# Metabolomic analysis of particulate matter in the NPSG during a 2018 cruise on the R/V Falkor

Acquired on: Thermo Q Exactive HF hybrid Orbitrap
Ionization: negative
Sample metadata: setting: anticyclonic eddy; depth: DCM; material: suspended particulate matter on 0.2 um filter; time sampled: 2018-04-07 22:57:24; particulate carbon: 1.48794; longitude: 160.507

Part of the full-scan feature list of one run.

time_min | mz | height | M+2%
1.33 | 215.165 | 1.4e5 | -
1.33 | 137.939 | 1.1e5 | -
1.34 | 325.184 | 9.7e4 | -
1.36 | 60.981 | 6.0e5 | -
1.36 | 227.351 | 2.0e5 | -
1.36 | 285.135 | 1.0e5 | -
1.37 | 80.964 | 3.6e5 | -
1.37 | 119.034 | 1.6e5 | -
1.37 | 299.150 | 1.1e5 | -
1.37 | 153.091 | 1.0e5 | -
1.37 | 303.903 | 9.9e4 | -
1.39 | 60.974 | 1.7e5 | -
1.39 | 278.133 | 1.3e5 | -
1.40 | 60.870 | 5.2e5 | -
1.40 | 165.019 | 1.0e5 | -
1.40 | 301.130 | 8.6e4 | -
1.40 | 182.964 | 8.4e4 | -
1.42 | 665.780 | 1.6e5 | -
1.42 | 213.073 | 1.2e5 | -
1.42 | 154.947 | 9.4e4 | -
1.44 | 560.876 | 1.2e5 | -
1.44 | 345.156 | 1.1e5 | -
1.45 | 275.150 | 1.2e5 | -
1.45 | 227.092 | 1.2e5 | -
1.47 | 84.008 | 1.7e5 | -
1.48 | 93.033 | 3.2e5 | -
1.48 | 125.060 | 9.3e4 | -
1.51 | 92.024 | 6.0e5 | -
1.51 | 82.040 | 6.0e5 | -
1.51 | 148.051 | 5.0e5 | -
1.51 | 105.045 | 4.9e5 | -
1.51 | 134.035 | 4.8e5 | -
1.51 | 157.051 | 4.8e5 | -
1.51 | 130.040 | 4.6e5 | -
1.51 | 65.997 | 4.5e5 | -
1.51 | 171.067 | 4.3e5 | -
1.51 | 81.045 | 4.1e5 | -
1.51 | 163.062 | 3.7e5 | -
1.51 | 107.024 | 3.7e5 | -
1.51 | 124.051 | 3.4e5 | -
1.51 | 138.066 | 3.3e5 | -
1.51 | 147.066 | 3.1e5 | -
1.51 | 114.019 | 2.5e5 | -
1.51 | 191.092 | 1.2e5 | -
1.51 | 127.075 | 8.9e4 | -
1.54 | 150.055 | 8.4e4 | -
1.56 | 144.964 | 5.1e5 | -
1.56 | 129.055 | 4.7e5 | -
1.56 | 185.154 | 2.1e5 | -
1.56 | 200.173 | 1.4e5 | -
1.56 | 278.133 | 1.1e5 | -
1.56 | 156.942 | 1.0e5 | -
1.58 | 114.935 | 5.3e5 | -
1.58 | 284.268 | 3.0e5 | -
1.58 | 61.027 | 2.6e5 | -
1.58 | 293.176 | 2.2e5 | -
1.58 | 124.998 | 1.2e5 | -
1.58 | 363.166 | 1.2e5 | -
1.58 | 301.130 | 1.0e5 | -
1.58 | 96.984 | 7.7e4 | -
1.59 | 299.150 | 1.5e5 | -
1.59 | 172.062 | 1.2e5 | -
1.59 | 579.810 | 1.1e5 | -
1.59 | 227.201 | 9.1e4 | -
1.59 | 359.268 | 8.8e4 | -
1.61 | 60.957 | 2.4e5 | -
1.61 | 117.091 | 9.6e4 | -
1.62 | 171.138 | 3.7e5 | -
1.62 | 305.125 | 1.2e5 | -
1.62 | 243.087 | 1.2e5 | -
1.62 | 325.185 | 1.1e5 | -
1.62 | 389.182 | 1.0e5 | -
1.64 | 61.027 | 2.4e5 | -
1.65 | 105.959 | 3.5e5 | -
1.65 | 131.035 | 2.9e5 | -
1.65 | 229.144 | 1.7e5 | -
1.65 | 61.998 | 1.5e5 | -
1.65 | 329.161 | 1.1e5 | -
1.65 | 151.039 | 8.9e4 | -
1.65 | 125.060 | 8.3e4 | -
1.67 | 216.095 | 9.9e4 | -
1.67 | 154.946 | 9.6e4 | -
1.69 | 92.024 | 6.2e5 | -
1.69 | 65.013 | 5.8e5 | -
1.69 | 105.045 | 5.7e5 | -
1.69 | 68.013 | 5.3e5 | -
1.69 | 136.051 | 4.4e5 | -
1.69 | 150.066 | 4.2e5 | -
1.69 | 123.055 | 4.2e5 | -
1.69 | 111.055 | 3.6e5 | -
1.69 | 122.035 | 2.9e5 | -
1.69 | 138.066 | 2.8e5 | -
1.69 | 110.035 | 2.8e5 | -
1.69 | 173.082 | 2.6e5 | -
1.69 | 133.051 | 2.6e5 | -
1.69 | 124.050 | 2.5e5 | -
1.69 | 162.067 | 2.4e5 | -
1.69 | 95.024 | 2.2e5 | -
1.69 | 189.077 | 2.0e5 | -
1.69 | 718.762 | 2.0e5 | -
1.69 | 187.061 | 1.8e5 | -
1.69 | 146.071 | 1.4e5 | -
1.69 | 198.078 | 1.3e5 | -
1.69 | 153.091 | 1.1e5 | -
1.70 | 61.009 | 1.9e5 | -
1.70 | 182.964 | 1.3e5 | -
1.70 | 311.169 | 1.3e5 | -
1.70 | 301.166 | 9.0e4 | -
1.70 | 163.963 | 7.0e4 | -
1.72 | 201.113 | 2.1e5 | -
1.72 | 301.130 | 1.1e5 | -
1.73 | 199.134 | 1.5e5 | -
1.73 | 374.256 | 1.4e5 | -
1.73 | 64.000 | 1.3e5 | -
1.73 | 211.097 | 8.3e4 | -
1.75 | 143.107 | 5.6e5 | -
1.75 | 185.118 | 1.1e5 | -
1.75 | 299.114 | 9.3e4 | -
1.75 | 377.279 | 8.2e4 | -
1.77 | 60.870 | 4.4e5 | -
1.77 | 183.102 | 1.7e5 | -
1.80 | 310.878 | 9.6e4 | -
1.80 | 89.023 | 8.2e4 | -
1.81 | 242.176 | 4.2e5 | -
1.83 | 60.957 | 3.3e5 | -
1.83 | 129.091 | 3.2e5 | -
1.84 | 60.974 | 1.6e5 | -
1.84 | 245.139 | 1.3e5 | -
1.84 | 278.133 | 1.2e5 | -
1.84 | 217.071 | 9.9e4 | -
1.84 | 96.984 | 7.9e4 | -
1.88 | 329.161 | 1.4e5 | -
1.88 | 373.187 | 1.2e5 | -
1.88 | 173.118 | 7.5e4 | -
1.89 | 227.346 | 2.0e5 | -
1.89 | 285.135 | 1.3e5 | -
1.89 | 383.096 | 1.1e5 | -
1.89 | 139.075 | 9.8e4 | -
1.89 | 229.072 | 8.5e4 | -
1.91 | 824.726 | 1.9e5 | -
1.91 | 207.012 | 1.7e5 | -
1.91 | 153.091 | 9.3e4 | -
1.91 | 560.877 | 9.3e4 | -
1.92 | 61.017 | 1.9e5 | -
1.92 | 123.044 | 1.1e5 | -
1.94 | 319.140 | 1.1e5 | -
1.94 | 151.039 | 9.8e4 | -
1.95 | 171.102 | 3.2e5 | -
1.95 | 277.166 | 1.1e5 | -
1.97 | 187.097 | 3.0e5 | -
1.97 | 187.061 | 1.8e5 | -
1.99 | 185.081 | 4.2e5 | -
1.99 | 227.129 | 2.0e5 | -
1.99 | 290.133 | 1.8e5 | -
2.00 | 60.870 | 5.6e5 | -
2.00 | 363.167 | 1.5e5 | -
2.00 | 227.201 | 1.4e5 | -
2.00 | 145.086 | 1.3e5 | -
2.02 | 87.008 | 4.8e5 | -
2.02 | 103.039 | 1.7e5 | -
2.02 | 61.009 | 1.6e5 | -
2.02 | 163.076 | 1.2e5 | -
2.02 | 139.075 | 1.0e5 | -
2.02 | 167.071 | 9.8e4 | -
2.02 | 137.060 | 9.1e4 | -
2.03 | 114.935 | 5.3e5 | -
2.03 | 291.145 | 3.7e5 | -
2.03 | 219.124 | 3.2e5 | -
2.03 | 335.172 | 2.4e5 | -
2.03 | 136.076 | 2.1e5 | -
2.03 | 227.092 | 2.0e5 | -
2.03 | 199.097 | 1.9e5 | -
2.03 | 117.055 | 1.1e5 | -
2.03 | 214.079 | 9.4e4 | -
2.05 | 201.077 | 3.9e5 | -
2.05 | 245.103 | 3.7e5 | -
2.05 | 217.108 | 3.6e5 | -
2.05 | 157.086 | 2.6e5 | -
2.05 | 261.135 | 2.5e5 | -
2.05 | 173.118 | 2.3e5 | -
2.05 | 247.119 | 2.0e5 | -
2.05 | 101.034 | 1.9e5 | -
2.05 | 243.087 | 1.8e5 | -
2.05 | 303.145 | 1.6e5 | -
2.05 | 349.187 | 1.6e5 | -
2.05 | 127.075 | 1.5e5 | -
2.05 | 301.130 | 1.2e5 | -
2.05 | 299.150 | 1.1e5 | -
2.05 | 125.060 | 1.0e5 | -
2.05 | 331.140 | 9.6e4 | -
2.06 | 92.024 | 6.0e5 | -
2.06 | 82.040 | 5.9e5 | -
2.06 | 68.013 | 5.6e5 | -
2.06 | 82.029 | 5.6e5 | -
2.06 | 148.051 | 5.0e5 | -
2.06 | 134.035 | 4.4e5 | -
2.06 | 157.051 | 4.3e5 | -
2.06 | 81.045 | 4.1e5 | -
2.06 | 118.040 | 4.0e5 | -
2.06 | 121.051 | 4.0e5 | -
2.06 | 123.055 | 3.9e5 | -
2.06 | 65.997 | 3.9e5 | -
2.06 | 186.078 | 3.7e5 | -
2.06 | 122.035 | 3.6e5 | -
2.06 | 111.055 | 3.4e5 | -
2.06 | 175.061 | 3.1e5 | -
2.06 | 107.024 | 3.1e5 | -
2.06 | 133.051 | 2.9e5 | -
2.06 | 138.066 | 2.9e5 | -
2.06 | 61.003 | 2.1e5 | -
2.06 | 111.019 | 1.7e5 | -
2.06 | 101.023 | 1.5e5 | -
2.06 | 191.092 | 1.5e5 | -
2.06 | 183.066 | 1.2e5 | -
2.08 | 120.056 | 5.0e5 | -
2.08 | 131.035 | 4.0e5 | -
2.08 | 231.087 | 3.9e5 | -
2.08 | 171.067 | 3.9e5 | -
2.08 | 130.040 | 3.7e5 | -
2.08 | 143.070 | 3.6e5 | -
2.08 | 189.077 | 2.0e5 | -
2.08 | 144.056 | 1.6e5 | -
2.08 | 205.108 | 1.5e5 | -
2.08 | 169.050 | 1.0e5 | -
2.08 | 239.140 | 1.0e5 | -
2.09 | 101.060 | 3.2e5 | -
2.09 | 249.098 | 1.1e5 | -
2.11 | 97.065 | 3.4e5 | -
2.11 | 247.082 | 8.9e4 | -
2.13 | 91.021 | 6.1e5 | -
2.13 | 61.027 | 2.5e5 | -
2.13 | 61.036 | 2.1e5 | -
2.13 | 305.125 | 1.5e5 | -
2.13 | 119.034 | 1.3e5 | -
2.16 | 257.140 | 1.4e5 | -
2.16 | 546.825 | 1.1e5 | -
2.16 | 204.913 | 9.7e4 | -
2.17 | 173.045 | 5.4e5 | -
2.17 | 157.015 | 1.1e5 | -
2.19 | 287.114 | 1.5e5 | -
2.19 | 409.867 | 1.5e5 | -
2.20 | 349.188 | 8.8e4 | -
2.22 | 180.957 | 2.7e5 | -
2.22 | 156.942 | 1.5e5 | -
2.24 | 74.993 | 5.1e5 | -
2.24 | 235.119 | 2.7e5 | -
2.24 | 217.071 | 1.5e5 | -
2.24 | 80.916 | 1.5e5 | -
2.24 | 169.086 | 1.2e5 | -
2.25 | 90.970 | 2.3e5 | -
2.25 | 235.082 | 1.1e5 | -
2.25 | 331.140 | 8.6e4 | -
2.27 | 61.027 | 2.5e5 | -
2.27 | 165.019 | 1.3e5 | -
2.27 | 167.087 | 1.2e5 | -
2.28 | 336.328 | 1.2e5 | -
2.30 | 136.051 | 4.8e5 | -
2.30 | 150.066 | 4.4e5 | -
2.30 | 68.013 | 4.4e5 | -
2.30 | 110.035 | 3.0e5 | -
2.30 | 66.009 | 2.8e5 | -
2.30 | 162.066 | 2.5e5 | -
2.30 | 95.024 | 2.0e5 | -
2.30 | 96.056 | 1.8e5 | -
2.30 | 134.071 | 1.8e5 | -
2.30 | 128.034 | 1.5e5 | -
2.30 | 121.040 | 1.4e5 | -
2.30 | 99.019 | 1.4e5 | -
2.30 | 74.024 | 1.2e5 | -
2.30 | 213.073 | 1.0e5 | -
2.31 | 177.076 | 3.8e5 | -
2.31 | 163.062 | 2.8e5 | -
2.31 | 138.066 | 2.6e5 | -
2.31 | 198.078 | 1.3e5 | -
2.33 | 103.039 | 1.5e5 | -
2.33 | 209.045 | 1.4e5 | -
2.34 | 303.903 | 1.6e5 | -
2.34 | 93.008 | 1.4e5 | -
2.34 | 157.015 | 1.2e5 | -
2.36 | 121.051 | 3.6e5 | -
2.36 | 60.974 | 1.9e5 | -
2.36 | 64.000 | 1.4e5 | -
2.36 | 154.947 | 1.4e5 | -
2.37 | 61.027 | 2.7e5 | -
2.37 | 60.957 | 2.1e5 | -
2.37 | 61.005 | 1.1e5 | -
2.37 | 373.187 | 9.6e4 | -
2.39 | 96.976 | 2.8e5 | -
2.40 | 60.967 | 3.1e5 | -
2.40 | 61.009 | 1.8e5 | -
2.42 | 345.156 | 8.1e4 | -
2.43 | 61.036 | 2.4e5 | -
2.43 | 157.086 | 1.2e5 | -
2.45 | 121.028 | 3.7e5 | -
2.45 | 247.082 | 1.2e5 | -
2.47 | 89.023 | 1.3e5 | -
2.53 | 227.343 | 1.9e5 | -
2.53 | 117.055 | 1.6e5 | -
2.53 | 199.097 | 1.5e5 | -
2.53 | 61.009 | 1.4e5 | -
2.53 | 124.001 | 1.3e5 | -
2.53 | 157.015 | 9.9e4 | -
2.53 | 137.035 | 9.2e4 | -
2.53 | 261.135 | 8.4e4 | -
2.56 | 92.024 | 5.6e5 | -
2.56 | 148.051 | 4.0e5 | -
2.56 | 163.062 | 3.1e5 | -
2.56 | 131.035 | 2.7e5 | -
2.56 | 122.035 | 2.5e5 | -
2.56 | 96.056 | 2.0e5 | -
2.56 | 138.066 | 1.8e5 | -
2.56 | 186.078 | 1.7e5 | -
2.56 | 95.024 | 1.7e5 | -
2.56 | 124.051 | 1.7e5 | -
2.56 | 99.019 | 1.6e5 | -
2.56 | 231.124 | 1.1e5 | -
2.56 | 185.118 | 9.7e4 | -
2.57 | 200.173 | 1.2e5 | -
2.59 | 245.139 | 1.3e5 | -
2.59 | 97.040 | 1.3e5 | -
2.59 | 305.125 | 1.2e5 | -
2.59 | 215.165 | 1.2e5 | -
2.59 | 349.188 | 1.1e5 | -
2.59 | 169.086 | 1.1e5 | -
2.59 | 290.133 | 7.6e4 | -
2.62 | 315.145 | 1.7e5 | -
2.63 | 560.877 | 2.2e5 | -
2.63 | 263.114 | 1.6e5 | -
2.63 | 345.156 | 1.5e5 | -
2.63 | 124.998 | 1.4e5 | -
2.63 | 203.056 | 8.1e4 | -
2.65 | 227.202 | 1.5e5 | -
2.65 | 331.140 | 8.7e4 | -
2.67 | 227.341 | 2.1e5 | -
2.67 | 278.133 | 1.4e5 | -
2.67 | 124.001 | 1.3e5 | -
2.67 | 119.034 | 1.2e5 | -
2.67 | 146.024 | 9.8e4 | -
2.67 | 824.726 | 8.8e4 | -
2.68 | 78.918 | 1.7e5 | -
2.68 | 61.009 | 1.6e5 | -
2.68 | 301.129 | 1.4e5 | -
2.68 | 157.086 | 1.3e5 | -
2.70 | 61.027 | 2.6e5 | -
2.70 | 84.008 | 1.6e5 | -
2.70 | 60.016 | 1.2e5 | -
2.70 | 299.150 | 1.1e5 | -
2.70 | 363.166 | 1.0e5 | -
2.71 | 68.013 | 3.8e5 | -
2.71 | 96.959 | 2.8e5 | -
2.71 | 206.950 | 1.6e5 | -
2.71 | 199.133 | 1.3e5 | -
2.71 | 122.034 | 1.2e5 | -
2.73 | 243.087 | 1.3e5 | -
2.73 | 249.098 | 9.6e4 | -
2.74 | 257.140 | 1.3e5 | -
2.74 | 154.946 | 1.2e5 | -
2.74 | 325.185 | 9.2e4 | -
2.76 | 60.978 | 1.6e5 | -
2.76 | 227.092 | 1.3e5 | -
2.78 | 168.004 | 1.8e5 | -
2.78 | 60.974 | 1.7e5 | -
2.79 | 124.990 | 3.6e5 | -
2.79 | 311.169 | 1.3e5 | -
2.81 | 60.967 | 5.8e5 | -
2.81 | 60.974 | 1.6e5 | -
2.82 | 61.004 | 1.8e5 | -
2.84 | 92.024 | 5.2e5 | -
2.84 | 82.029 | 5.0e5 | -
2.84 | 68.013 | 4.7e5 | -
2.84 | 105.045 | 4.5e5 | -
2.84 | 65.013 | 4.4e5 | -
2.84 | 82.040 | 4.4e5 | -
2.84 | 134.035 | 4.3e5 | -
2.84 | 120.056 | 4.1e5 | -
2.84 | 65.997 | 3.8e5 | -
2.84 | 121.051 | 3.7e5 | -
2.84 | 148.051 | 3.7e5 | -
2.84 | 81.045 | 3.6e5 | -
2.84 | 123.055 | 3.5e5 | -
2.84 | 130.040 | 3.2e5 | -
2.84 | 111.055 | 3.2e5 | -
2.84 | 150.066 | 3.1e5 | -
2.84 | 163.062 | 2.8e5 | -
2.84 | 186.078 | 2.2e5 | -
2.84 | 125.035 | 1.8e5 | -
2.84 | 162.067 | 1.7e5 | -
2.84 | 97.040 | 1.5e5 | -
2.84 | 108.056 | 1.1e5 | -
2.85 | 118.040 | 3.5e5 | -
2.85 | 171.067 | 3.3e5 | -
2.85 | 107.024 | 2.9e5 | -
2.85 | 157.051 | 2.6e5 | -
2.85 | 261.135 | 1.3e5 | -
2.87 | 205.108 | 8.8e4 | -
2.88 | 123.901 | 1.9e5 | -
2.88 | 182.964 | 1.6e5 | -
2.88 | 247.119 | 1.3e5 | -
2.88 | 225.113 | 1.1e5 | -
2.90 | 128.034 | 1.3e5 | -
